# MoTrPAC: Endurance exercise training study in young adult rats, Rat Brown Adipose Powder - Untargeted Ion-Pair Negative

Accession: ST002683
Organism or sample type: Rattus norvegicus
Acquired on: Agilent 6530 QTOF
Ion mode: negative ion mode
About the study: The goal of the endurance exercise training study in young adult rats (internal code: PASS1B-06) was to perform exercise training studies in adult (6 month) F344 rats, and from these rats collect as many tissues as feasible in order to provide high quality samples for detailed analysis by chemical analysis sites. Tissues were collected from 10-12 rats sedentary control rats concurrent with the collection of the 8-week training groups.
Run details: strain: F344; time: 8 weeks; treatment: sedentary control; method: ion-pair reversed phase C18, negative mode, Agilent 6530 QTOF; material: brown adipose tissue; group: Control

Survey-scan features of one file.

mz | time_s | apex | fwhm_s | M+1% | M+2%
117.929 | 234 | 3.0e3 | 20 | - | -
118.926 | 235 | 2.9e3 | 26 | - | -
516.955 | 236 | 3.1e3 | 24 | - | -
511.950 | 236 | 2.6e3 | 5 | - | -
1037.931 | 237 | 4.8e3 | 30 | - | -
340.994 | 237 | 2.8e3 | 25 | - | -
394.961 | 237 | 2.3e3 | 24 | - | -
392.965 | 238 | 4.9e3 | 26 | - | -
130.945 | 238 | 4.4e3 | 25 | - | -
416.979 | 238 | 2.9e3 | 23 | - | -
580.984 | 238 | 2.5e3 | 19 | - | -
316.979 | 239 | 4.2e3 | 27 | - | -
447.922 | 239 | 3.8e3 | 25 | - | -
531.921 | 239 | 2.3e3 | 25 | - | -
234.976 | 240 | 1.1e4 | 27 | - | -
381.009 | 240 | 5.0e3 | 24 | 21 | -
400.980 | 240 | 2.5e3 | 19 | - | -
598.957 | 240 | 2.3e3 | 23 | - | -
299.006 | 241 | 7.6e3 | 24 | 11 | -
463.012 | 241 | 3.5e3 | 22 | 20 | -
498.982 | 241 | 3.1e3 | 25 | - | -
576.941 | 241 | 2.4e3 | 21 | 49 | 45
556.970 | 242 | 4.2e3 | 23 | - | -
422.996 | 242 | 3.5e3 | 23 | - | -
456.995 | 242 | 2.9e3 | 24 | - | -
318.976 | 242 | 2.1e3 | 29 | - | -
374.993 | 243 | 4.6e3 | 24 | - | -
267.935 | 243 | 4.2e3 | 27 | - | -
216.854 | 243 | 4.0e3 | 30 | - | -
347.946 | 243 | 3.6e3 | 25 | - | -
434.951 | 243 | 3.4e3 | 25 | - | -
251.975 | 243 | 2.6e3 | 26 | - | -
529.924 | 244 | 3.9e3 | 23 | - | -
574.949 | 244 | 2.7e3 | 24 | - | -
244.014 | 246 | 3.1e3 | 7 | - | -
315.080 | 246 | 2.2e3 | 4 | - | -
59.014 | 247 | 2.4e3 | 27 | - | -
199.852 | 248 | 3.4e3 | 12 | - | -
492.945 | 248 | 2.5e3 | 26 | - | -
410.939 | 249 | 2.9e3 | 26 | - | -
455.995 | 249 | 2.3e3 | 25 | - | -
368.925 | 249 | 2.2e3 | 13 | - | -
141.017 | 250 | 7.0e3 | 25 | - | -
511.952 | 250 | 3.6e3 | 24 | - | -
232.870 | 250 | 2.9e3 | 26 | - | -
236.972 | 251 | 4.9e3 | 28 | - | -
429.950 | 251 | 4.7e3 | 25 | - | -
480.985 | 251 | 3.7e3 | 24 | - | -
435.965 | 251 | 3.4e3 | 8 | - | -
334.978 | 251 | 2.2e3 | 24 | - | -
398.982 | 252 | 4.9e3 | 25 | - | -
474.968 | 252 | 4.8e3 | 24 | - | -
538.998 | 253 | 2.3e3 | 7 | - | -
558.965 | 253 | 2.3e3 | 8 | - | -
592.939 | 253 | 2.1e3 | 20 | - | -
476.965 | 254 | 2.6e3 | 22 | - | -
611.926 | 254 | 2.5e3 | 21 | - | -
587.937 | 254 | 2.2e3 | 10 | - | -
124.008 | 255 | 3.3e3 | 19 | - | -
282.085 | 256 | 2.7e3 | 6 | - | -
229.999 | 257 | 4.0e3 | 10 | - | -
287.050 | 259 | 9.2e3 | 7 | 14 | -
231.956 | 259 | 5.7e3 | 6 | - | -
320.988 | 259 | 4.7e3 | 5 | 31 | -
303.015 | 259 | 4.0e3 | 8 | - | -
115.921 | 259 | 3.3e3 | 7 | - | -
473.000 | 259 | 2.4e3 | 6 | 34 | -
132.030 | 260 | 9.3e3 | 8 | - | -
317.980 | 260 | 6.3e3 | 6 | - | -
436.053 | 260 | 6.2e3 | 5 | 21 | -
318.985 | 260 | 2.9e3 | 6 | - | -
200.973 | 260 | 2.7e3 | 8 | - | -
244.963 | 260 | 2.5e3 | 7 | - | -
442.069 | 260 | 2.4e3 | 6 | - | -
143.976 | 260 | 2.3e3 | 5 | - | -
324.998 | 260 | 2.1e3 | 6 | - | -
386.987 | 260 | 2.1e3 | 10 | - | -
266.946 | 264 | 7.5e3 | 8 | - | -
335.049 | 265 | 5.5e3 | 8 | - | -
342.983 | 265 | 2.5e3 | 10 | - | -
325.011 | 265 | 2.1e3 | 9 | - | -
197.032 | 266 | 1.0e4 | 10 | - | -
364.966 | 266 | 3.3e3 | 7 | - | -
166.013 | 266 | 2.8e3 | 8 | - | -
282.941 | 267 | 2.7e3 | 6 | - | -
282.962 | 267 | 2.2e3 | 4 | - | -
365.136 | 270 | 4.2e3 | 7 | - | -
341.000 | 270 | 2.6e3 | 16 | - | -
456.996 | 272 | 3.1e3 | 13 | - | -
498.983 | 272 | 2.7e3 | 18 | - | -
299.006 | 273 | 5.6e3 | 15 | - | -
392.965 | 273 | 4.3e3 | 65 | - | -
480.986 | 273 | 2.9e3 | 59 | - | -
400.978 | 273 | 2.2e3 | 35 | - | -
492.943 | 273 | 2.1e3 | 10 | - | -
532.923 | 273 | 2.1e3 | 13 | - | -
381.009 | 274 | 3.4e3 | 17 | - | -
429.950 | 275 | 3.7e3 | 17 | 27 | -
556.970 | 275 | 3.1e3 | 14 | - | -
159.941 | 275 | 3.1e3 | 23 | - | -
449.917 | 275 | 2.2e3 | 16 | - | -
410.940 | 275 | 2.1e3 | 18 | - | -
374.993 | 276 | 4.8e3 | 55 | - | -
474.968 | 276 | 3.5e3 | 16 | - | -
511.952 | 276 | 3.5e3 | 16 | - | -
574.950 | 276 | 2.3e3 | 15 | - | -
531.922 | 276 | 2.3e3 | 14 | - | -
576.939 | 276 | 2.1e3 | 14 | - | -
199.851 | 278 | 2.4e3 | 47 | - | -
124.008 | 280 | 4.8e3 | 12 | - | -
580.026 | 280 | 2.4e3 | 9 | - | -
436.148 | 280 | 2.3e3 | 7 | - | -
509.029 | 280 | 2.3e3 | 4 | - | -
480.050 | 280 | 2.1e3 | 12 | - | -
442.084 | 281 | 1.0e4 | 6 | 42 | -
337.026 | 281 | 9.6e3 | 8 | - | -
322.061 | 281 | 9.0e3 | 10 | 19 | -
404.064 | 281 | 7.0e3 | 10 | - | -
427.119 | 281 | 6.7e3 | 6 | - | -
500.001 | 281 | 6.2e3 | 7 | - | -
422.037 | 281 | 4.7e3 | 11 | - | -
451.113 | 281 | 3.8e3 | 5 | - | -
419.029 | 281 | 3.7e3 | 8 | 42 | -
360.163 | 281 | 3.5e3 | 6 | - | -
532.176 | 281 | 3.3e3 | 5 | - | -
372.993 | 281 | 3.3e3 | 8 | - | -
498.022 | 281 | 3.2e3 | 8 | - | -
337.928 | 281 | 3.1e3 | 9 | - | -
482.996 | 281 | 2.8e3 | 5 | - | -
173.102 | 281 | 2.8e3 | 6 | - | -
552.977 | 281 | 2.6e3 | 9 | - | -
433.136 | 281 | 2.4e3 | 6 | - | -
603.081 | 281 | 2.2e3 | 6 | - | -
346.057 | 281 | 2.1e3 | 6 | - | -
246.075 | 282 | 9.6e3 | 7 | 12 | -
340.034 | 282 | 5.6e3 | 9 | - | -
445.091 | 282 | 5.2e3 | 6 | 37 | 58
173.962 | 282 | 4.0e3 | 8 | - | -
338.031 | 282 | 3.9e3 | 9 | - | -
509.123 | 282 | 3.8e3 | 7 | 45 | -
524.087 | 282 | 3.2e3 | 7 | - | -
342.029 | 282 | 2.9e3 | 7 | - | -
103.921 | 282 | 2.5e3 | 10 | - | -
502.104 | 282 | 2.5e3 | 6 | - | -
280.013 | 282 | 2.5e3 | 7 | - | -
503.007 | 282 | 2.5e3 | 5 | - | -
614.180 | 282 | 2.5e3 | 5 | - | -
328.078 | 282 | 2.4e3 | 10 | - | -
303.989 | 282 | 2.3e3 | 9 | - | -
632.151 | 282 | 2.3e3 | 4 | - | -
454.998 | 282 | 2.2e3 | 8 | - | -
99.926 | 283 | 4.1e3 | 25 | - | -
504.039 | 283 | 3.7e3 | 9 | - | -
485.034 | 283 | 2.9e3 | 8 | - | -
486.066 | 283 | 2.8e3 | 9 | - | -
527.094 | 283 | 2.6e3 | 7 | 45 | -
100.934 | 283 | 2.3e3 | 16 | - | -
470.975 | 283 | 2.3e3 | 9 | - | -
379.976 | 284 | 2.3e3 | 10 | - | -
476.965 | 290 | 2.2e3 | 6 | - | -
398.982 | 291 | 4.6e3 | 42 | - | -
574.945 | 291 | 2.1e3 | 8 | - | -
141.017 | 292 | 8.1e3 | 56 | - | -
516.955 | 292 | 2.6e3 | 40 | - | -
234.976 | 293 | 1.1e4 | 58 | - | -
434.952 | 293 | 2.5e3 | 42 | - | -
504.937 | 293 | 2.2e3 | 13 | - | -
347.946 | 295 | 4.8e3 | 44 | - | -
529.925 | 295 | 4.3e3 | 43 | - | -
232.870 | 295 | 2.6e3 | 14 | - | -
383.115 | 296 | 8.1e3 | 8 | 22 | -
447.922 | 296 | 4.9e3 | 40 | - | -
316.979 | 296 | 4.3e3 | 40 | - | -
660.054 | 297 | 4.3e3 | 12 | - | -
492.945 | 297 | 2.4e3 | 23 | - | -
585.071 | 298 | 3.0e3 | 10 | - | -
1075.132 | 298 | 2.9e3 | 8 | 60 | -
605.910 | 298 | 2.4e3 | 42 | - | -
394.960 | 298 | 2.3e3 | 19 | - | -
657.948 | 298 | 2.3e3 | 15 | - | -
368.924 | 298 | 2.3e3 | 25 | - | -
365.919 | 299 | 9.0e3 | 40 | - | -
627.018 | 299 | 3.4e3 | 12 | - | -
1013.153 | 299 | 2.4e3 | 8 | 42 | -
601.039 | 299 | 2.2e3 | 11 | - | -
412.934 | 299 | 2.2e3 | 44 | - | -
997.188 | 300 | 6.7e3 | 8 | 32 | 12
645.089 | 300 | 6.3e3 | 10 | 29 | -
603.041 | 300 | 4.7e3 | 12 | 29 | -
410.938 | 300 | 2.7e3 | 43 | - | -
211.959 | 300 | 2.4e3 | 7 | - | -
774.167 | 300 | 2.4e3 | 7 | - | -
600.033 | 300 | 2.2e3 | 12 | - | -
533.104 | 301 | 2.2e3 | 11 | - | -
286.061 | 302 | 2.7e3 | 10 | - | -
491.965 | 303 | 2.2e3 | 47 | - | -
480.882 | 303 | 2.1e3 | 43 | - | -
340.995 | 304 | 2.9e3 | 34 | - | -
353.963 | 305 | 2.3e3 | 57 | - | -
130.945 | 306 | 6.6e3 | 26 | - | -
